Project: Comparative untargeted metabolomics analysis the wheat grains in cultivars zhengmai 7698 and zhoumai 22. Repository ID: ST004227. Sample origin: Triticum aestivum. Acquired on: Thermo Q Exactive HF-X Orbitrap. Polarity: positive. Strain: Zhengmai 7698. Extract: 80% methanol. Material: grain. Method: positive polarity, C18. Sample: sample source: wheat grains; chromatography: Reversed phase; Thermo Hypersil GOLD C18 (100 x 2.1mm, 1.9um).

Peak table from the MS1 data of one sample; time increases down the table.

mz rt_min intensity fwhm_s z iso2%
123.117 10.71 4.6e6 7 - -
372.319 10.71 4.3e6 9 - -
616.469 10.71 3.5e6 4 - -
279.093 10.71 3.3e6 81 - -
348.266 10.72 1.3e7 10 - -
163.148 10.72 7.9e6 6 - -
292.300 10.72 6.5e6 7 - -
142.123 10.73 1.1e7 6 - -
149.133 10.73 9.0e6 7 - -
401.283 10.73 8.4e6 8 - -
702.601 10.73 6.1e6 9 1 -
177.164 10.73 4.9e6 8 - -
462.250 10.73 4.8e6 6 - -
167.143 10.73 3.9e6 7 - -
310.407 10.74 9.7e6 4 - -
209.190 10.74 4.2e6 6 - -
410.310 10.74 4.0e6 5 - -
508.437 10.74 3.6e6 3 - -
740.564 10.74 2.4e7 11 - -
468.267 10.74 5.9e6 5 - -
333.326 10.74 4.4e6 4 - -
550.387 10.75 2.0e7 7 1 -
310.264 10.75 8.5e6 5 - -
177.055 10.75 4.3e6 15 - -
332.193 10.75 4.2e6 5 - -
591.581 10.75 3.7e6 8 - -
233.226 10.75 3.5e6 6 - -
217.105 10.75 3.3e6 57 - -
332.182 10.76 1.3e7 3 - -
332.407 10.76 1.2e7 2 - -
535.396 10.76 8.2e6 7 1 -
902.816 10.76 7.7e6 9 1 -
332.213 10.76 6.3e6 5 - -
310.240 10.76 4.9e6 5 - -
329.284 10.76 4.8e6 5 - -
425.339 10.76 4.7e6 6 - -
310.374 10.76 4.5e6 7 - -
347.291 10.77 2.2e7 5 - -
332.329 10.77 1.5e7 8 - -
332.241 10.77 1.2e7 4 - -
572.369 10.77 1.0e7 6 1 -
736.608 10.77 9.6e6 12 1 -
649.370 10.77 4.2e6 6 - -
815.527 10.78 1.6e7 8 1 17
481.386 10.78 8.4e6 6 - -
311.295 10.78 5.4e6 5 - -
956.666 10.78 4.8e6 5 1 -
601.443 10.79 2.1e7 7 1 -
728.631 10.79 3.3e6 6 - -
333.276 10.80 1.2e7 8 - -
883.530 10.80 6.9e6 9 1 -
256.079 10.80 5.4e6 56 - -
397.347 10.81 2.6e7 7 1 -
625.382 10.81 1.0e7 6 1 -
730.352 10.81 5.5e6 10 - -
597.434 10.81 3.4e6 5 - -
419.328 10.82 2.4e7 6 1 -
879.496 10.82 2.3e7 37 - -
659.449 10.82 1.4e7 12 1 -
332.311 10.82 9.0e6 2 - -
615.418 10.82 5.1e6 7 - -
615.436 10.83 8.8e6 12 - -
449.302 10.83 6.9e6 6 1 -
977.581 10.83 4.5e6 7 - -
905.510 10.83 4.3e6 11 1 -
835.553 10.83 3.6e6 8 - -
495.299 10.84 2.3e7 5 1 -
657.506 10.84 1.3e7 11 - -
994.738 10.84 5.3e6 13 1 33
473.317 10.84 4.8e6 5 1 -
315.227 10.84 4.4e6 4 - -
645.535 10.84 3.6e6 12 - -
451.355 10.84 3.4e6 7 - -
752.603 10.84 3.4e6 10 - -
413.305 10.85 1.2e7 4 1 -
617.475 10.86 1.2e7 6 1 -
683.483 10.86 9.5e6 9 1 -
805.451 10.86 8.4e6 5 1 -
616.439 10.86 5.3e6 10 - -
833.538 10.86 4.5e6 8 1 -
584.502 10.86 4.4e6 9 1 -
441.372 10.86 3.8e6 5 - -
399.308 10.86 3.7e6 36 - -
353.243 10.86 3.7e6 4 - -
631.468 10.87 2.6e7 8 1 -
643.455 10.87 1.4e7 8 1 -
435.323 10.87 6.8e6 10 1 -
658.510 10.87 6.4e6 12 - -
608.421 10.87 4.8e6 6 1 -
463.355 10.87 4.6e6 7 - -
1208.002 10.88 1.5e7 6 1 38
294.939 10.88 9.9e6 36 - -
407.313 10.88 9.6e6 5 1 -
317.245 10.88 6.6e6 4 - -
693.455 10.88 6.2e6 5 1 -
642.211 10.88 3.8e6 6 - -
792.595 10.89 2.3e7 10 1 12
647.165 10.89 2.0e7 5 1 38
909.715 10.89 1.9e7 20 - -
861.511 10.89 7.9e6 6 1 -
1088.652 10.89 4.4e6 4 - -
950.713 10.89 3.7e6 33 - -
407.379 10.89 3.5e6 7 - -
1087.648 10.89 3.5e6 5 - -
409.328 10.89 3.3e6 4 - -
579.534 10.89 3.3e6 12 - -
451.318 10.90 7.4e6 5 - -
615.447 10.90 6.4e6 8 - -
617.119 10.90 5.7e6 6 1 37
356.909 10.90 4.7e6 31 - -
481.366 10.90 3.7e6 6 - -
430.914 10.91 2.6e7 36 1 -
427.357 10.91 2.1e7 7 1 -
362.926 10.91 1.8e7 40 - -
702.863 10.91 8.4e6 27 - -
634.876 10.91 8.1e6 30 - -
424.897 10.91 5.8e6 30 - -
443.334 10.91 3.9e6 45 - -
983.712 10.91 3.5e6 26 - -
465.370 10.91 3.4e6 9 - -
492.884 10.91 3.3e6 33 - -
498.901 10.92 1.4e7 32 - -
910.718 10.92 1.0e7 19 1 -
501.355 10.92 5.8e6 6 1 -
819.535 10.92 4.3e6 8 1 -
691.510 10.92 4.2e6 8 1 -
928.727 10.92 3.9e6 29 - -
560.871 10.92 3.5e6 29 - -
671.485 10.93 2.4e7 5 1 11
158.964 10.93 2.3e7 35 - -
485.360 10.93 1.0e7 12 1 -
703.453 10.94 2.0e7 6 1 19
601.480 10.95 1.5e7 14 1 -
798.562 10.95 1.3e7 9 1 -
566.888 10.95 1.1e7 34 - -
680.480 10.95 9.1e6 9 1 -
495.265 10.95 8.8e6 10 - -
708.513 10.95 5.7e6 9 1 -
1275.926 10.95 5.2e6 7 1 -
1232.002 10.95 4.3e6 7 1 -
798.607 10.95 3.3e6 9 1 -
358.308 10.96 2.2e7 5 - -
864.653 10.96 9.8e6 11 1 -
568.427 10.96 7.7e6 5 - -
423.325 10.96 5.0e6 5 - -
461.435 10.96 3.8e6 9 - -
336.326 10.97 8.7e6 5 1 -
1125.765 10.97 7.3e6 5 1 34
298.310 10.97 7.3e6 5 - -
552.331 10.97 6.2e6 8 - -
569.432 10.97 5.1e6 5 - -
686.494 10.97 3.6e6 8 - -
629.402 10.98 2.3e7 5 1 9
359.292 10.98 2.1e7 5 1 -
753.422 10.98 2.1e7 8 1 14
494.566 10.98 1.2e7 5 1 -
551.424 10.98 7.7e6 5 - -
669.469 10.98 7.6e6 19 - -
670.411 10.98 7.1e6 9 1 -
777.545 10.98 7.0e6 12 - -
365.302 10.98 5.1e6 5 - -
966.705 10.98 5.0e6 22 - -
1466.010 10.98 3.4e6 7 1 59
1325.899 10.98 7.5e6 7 1 51
920.461 10.98 7.3e6 8 1 -
1342.927 10.98 6.2e6 8 1 45
389.738 10.98 5.9e6 8 2 -
1055.743 10.98 5.9e6 10 1 -
149.761 10.98 5.8e6 8 - -
149.873 10.98 5.6e6 8 - -
1305.963 10.98 4.2e6 8 - -
1021.741 10.98 3.6e6 2 - -
719.462 10.98 3.3e6 10 - -
551.328 10.99 1.6e7 9 - -
479.313 10.99 4.5e6 5 - -
732.550 11.00 2.4e7 18 - -
852.473 11.00 1.1e7 9 1 -
655.466 11.00 1.0e7 8 - -
685.490 11.00 8.2e6 8 - -
1480.037 11.00 5.0e6 7 1 41
561.487 11.00 4.8e6 10 - -
663.387 11.00 4.0e6 8 - -
1424.951 11.00 3.6e6 5 1 -
988.448 11.00 3.5e6 11 1 -
702.506 11.01 5.8e6 8 1 -
1309.809 11.01 4.9e6 6 1 -
1056.435 11.01 3.8e6 9 1 -
144.657 11.01 3.6e6 7 - -
832.579 11.02 5.9e6 31 1 -
449.303 11.02 5.2e6 5 - -
935.650 11.02 4.8e6 8 - -
981.697 11.02 4.1e6 28 - -
520.340 11.02 4.0e6 24 - -
1109.731 11.02 3.9e6 6 1 -
104.398 11.03 2.3e7 5 - -
104.509 11.03 1.3e7 9 - -
995.591 11.03 1.2e7 6 1 -
496.339 11.03 5.5e6 21 - -
955.575 11.03 5.2e6 9 1 -
740.459 11.03 3.5e6 5 - -
227.955 11.03 3.5e6 39 - -
639.414 11.03 3.3e6 5 - -
647.363 11.04 2.0e7 7 1 10
447.287 11.04 1.7e7 7 1 -
625.381 11.04 6.1e6 7 1 -
1007.587 11.04 5.5e6 8 - -
641.440 11.04 5.1e6 12 - -
656.470 11.04 4.8e6 8 - -
104.621 11.04 3.8e6 8 - -
948.697 11.04 3.3e6 31 - -
933.714 11.05 1.4e7 32 - -
931.699 11.05 1.0e7 28 - -
104.511 11.05 8.4e6 9 - -
952.729 11.05 6.2e6 23 - -
770.850 11.05 5.7e6 34 - -
645.470 11.06 1.9e7 8 1 -
104.400 11.06 1.8e7 9 - -
630.478 11.06 1.3e7 12 - -
593.514 11.06 1.1e7 9 1 -
586.516 11.06 1.0e7 8 1 -
1256.003 11.06 7.7e6 8 1 48
478.287 11.06 5.8e6 10 2 -
564.535 11.06 4.7e6 8 1 -
934.645 11.07 7.3e6 8 - -
927.725 11.07 6.0e6 27 - -
263.237 11.07 5.1e6 33 - -
939.687 11.07 5.1e6 12 - -
939.489 11.07 4.9e6 9 - -
349.310 11.08 1.4e7 5 1 -
947.694 11.08 6.1e6 26 - -
838.838 11.08 4.4e6 34 - -
646.258 11.09 1.9e7 5 1 -
879.741 11.09 1.4e7 29 1 22
951.725 11.09 1.1e7 26 - -
934.718 11.09 9.0e6 30 - -
805.450 11.09 6.4e6 5 1 -
830.553 11.09 4.9e6 20 1 -
965.698 11.09 4.3e6 27 - -
696.540 11.10 2.5e7 6 1 13
163.013 11.10 1.4e7 56 - -
534.488 11.10 1.1e7 6 1 -
714.551 11.10 9.1e6 7 1 -
657.499 11.10 8.3e6 12 - -
814.560 11.10 8.2e6 9 - -
794.566 11.10 6.6e6 20 - -
932.702 11.10 6.1e6 28 - -
790.533 11.10 5.8e6 8 1 -
707.482 11.10 5.3e6 13 1 -
855.499 11.10 4.6e6 22 - -
516.478 11.10 4.1e6 7 1 -
1015.471 11.10 4.0e6 28 1 -
768.553 11.11 2.5e7 16 1 -
752.520 11.11 2.5e7 15 1 -
880.500 11.11 1.0e7 39 - -
947.484 11.11 6.1e6 28 1 -
876.570 11.11 4.1e6 27 - -
567.380 11.11 3.7e6 4 - -
776.232 11.12 1.0e7 5 1 58
836.540 11.12 5.7e6 9 1 -
450.342 11.12 4.4e6 5 - -
346.308 11.13 4.4e6 5 - -
815.565 11.13 3.8e6 8 - -
519.438 11.13 3.7e6 9 - -
795.570 11.13 3.5e6 22 - -
427.357 11.14 9.4e6 13 - -
203.053 11.14 3.9e6 92 - -
435.323 11.15 9.8e6 5 1 -
687.480 11.15 5.7e6 8 1 -
877.481 11.15 4.2e6 13 - -
133.002 11.16 6.5e6 50 - -
538.592 11.16 4.0e6 5 1 -
407.349 11.16 3.9e6 6 - -
201.073 11.16 3.7e6 96 - -
413.340 11.16 3.4e6 5 - -
563.427 11.16 3.4e6 5 - -
702.320 11.17 1.2e7 9 1 -
770.568 11.17 9.9e6 20 1 -
106.840 11.17 8.9e6 6 - -
815.526 11.17 8.5e6 5 1 -
967.716 11.17 7.3e6 19 1 -
881.510 11.17 5.7e6 24 - -
106.843 11.17 5.5e6 6 - -
489.279 11.17 5.0e6 5 2 -
106.952 11.17 5.0e6 6 - -
503.443 11.17 4.8e6 12 1 -
977.579 11.17 4.7e6 17 1 -
393.351 11.17 3.8e6 6 - -
373.269 11.17 3.7e6 4 - -
381.351 11.17 3.6e6 6 - -
577.519 11.18 2.2e7 13 - -
814.631 11.18 1.5e7 17 1 17
1199.773 11.18 1.4e7 6 1 37
590.196 11.18 1.1e7 5 1 -
335.258 11.18 1.0e7 9 - -
597.487 11.18 7.8e6 8 1 -
308.295 11.18 6.2e6 14 1 -
956.633 11.18 5.7e6 5 1 -
457.232 11.18 4.0e6 12 - -
589.482 11.18 3.8e6 12 - -
1194.820 11.18 3.6e6 6 1 -
469.365 11.19 7.7e6 7 1 -
631.490 11.19 6.7e6 12 1 -
298.310 11.20 2.2e7 5 1 -
320.292 11.20 1.2e7 5 1 -
774.594 11.20 4.4e6 17 - -
761.555 11.20 3.9e6 2 - -
537.535 11.20 3.4e6 34 - -
754.537 11.21 1.8e7 9 1 -
215.125 11.21 6.5e6 48 - -
157.083 11.21 4.5e6 37 - -
578.522 11.22 9.2e6 13 1 -
907.698 11.22 4.9e6 15 - -
607.491 11.22 4.1e6 8 - -
339.289 11.23 1.2e7 10 1 -
602.522 11.23 1.1e7 9 - -
409.260 11.23 1.0e7 8 2 -
869.535 11.23 9.8e6 8 1 -
416.365 11.23 8.0e6 7 1 -
722.512 11.23 7.0e6 8 1 -
823.530 11.23 5.2e6 5 1 -
882.276 11.23 3.4e6 7 - -
324.290 11.24 6.2e6 9 - -
177.055 11.24 5.5e6 10 - -
237.079 11.24 5.5e6 16 - -
221.600 11.24 4.8e6 22 - -
801.970 11.24 3.7e6 4 2 -
199.058 11.24 3.5e6 57 - -
760.301 11.25 2.3e7 6 1 -
441.297 11.25 8.0e6 19 1 -
647.485 11.25 7.6e6 10 1 -
779.567 11.25 5.0e6 7 - -
828.536 11.25 4.7e6 8 1 -
941.699 11.25 4.7e6 25 1 29
387.278 11.25 4.6e6 5 - -
1107.802 11.25 4.4e6 4 1 -
668.655 11.25 4.0e6 6 - -
185.042 11.25 3.7e6 47 - -
371.300 11.25 3.4e6 5 - -
397.230 11.26 1.4e7 5 1 -
859.528 11.26 9.2e6 25 - -
355.251 11.26 7.8e6 5 - -
925.709 11.26 6.4e6 23 1 -
812.542 11.26 6.1e6 16 1 -
790.561 11.26 5.8e6 6 1 -
601.192 11.26 3.7e6 5 - -
923.694 11.26 3.6e6 31 1 -
601.423 11.26 3.4e6 13 - -
684.649 11.26 3.4e6 8 - -
953.737 11.26 3.4e6 31 - -
428.360 11.26 3.3e6 12 - -
634.540 11.27 1.9e7 8 1 16
465.217 11.27 1.1e7 6 1 -
403.327 11.27 8.5e6 6 1 -
401.271 11.27 4.0e6 8 2 -
1086.804 11.28 7.5e6 5 - -
197.079 11.28 6.9e6 55 - -
656.471 11.28 6.7e6 7 1 -
835.529 11.28 4.4e6 20 - -
1257.005 11.28 3.8e6 7 1 -
822.561 11.28 3.4e6 8 - -
172.094 11.28 9.4e6 55 - -
759.653 11.28 8.0e6 15 - -
774.561 11.28 4.6e6 8 1 -
1205.057 11.28 3.5e6 7 - -
441.334 11.29 6.5e6 5 1 -
573.412 11.29 4.5e6 8 1 -
340.932 11.29 3.7e6 16 - -
419.351 11.29 3.6e6 5 - -
184.073 11.30 2.5e7 20 1 -
451.318 11.30 7.5e6 5 1 -
284.295 11.31 8.1e6 6 - -
522.597 11.32 1.7e7 5 1 -
655.467 11.32 1.5e7 7 - -
1204.056 11.32 4.7e6 6 - -
437.339 11.32 4.0e6 15 - -
969.639 11.33 5.1e6 15 - -
408.919 11.33 4.6e6 8 - -
689.474 11.33 4.1e6 5 1 -
860.533 11.33 3.6e6 22 - -
221.595 11.33 3.4e6 7 - -
916.525 11.34 8.5e6 8 1 -
425.341 11.34 8.2e6 6 1 -
447.323 11.34 6.8e6 5 1 -
633.507 11.34 6.4e6 10 1 -
1431.064 11.34 4.4e6 5 1 52
782.492 11.34 3.8e6 10 1 -
1397.058 11.35 4.3e6 8 1 -
1193.825 11.35 3.5e6 10 - -
272.944 11.36 7.6e6 13 - -
603.525 11.36 4.1e6 22 - -
781.052 11.37 1.8e7 9 1 -
833.537 11.37 4.7e6 6 - -
766.579 11.38 9.6e6 8 - -
798.527 11.38 3.9e6 11 - -
125.000 11.38 3.4e6 19 - -
968.634 11.39 1.6e7 15 - -
770.056 11.39 8.2e6 10 1 -
204.957 11.39 5.7e6 14 - -
390.773 11.40 1.7e7 13 - -
141.031 11.40 1.2e7 65 - -
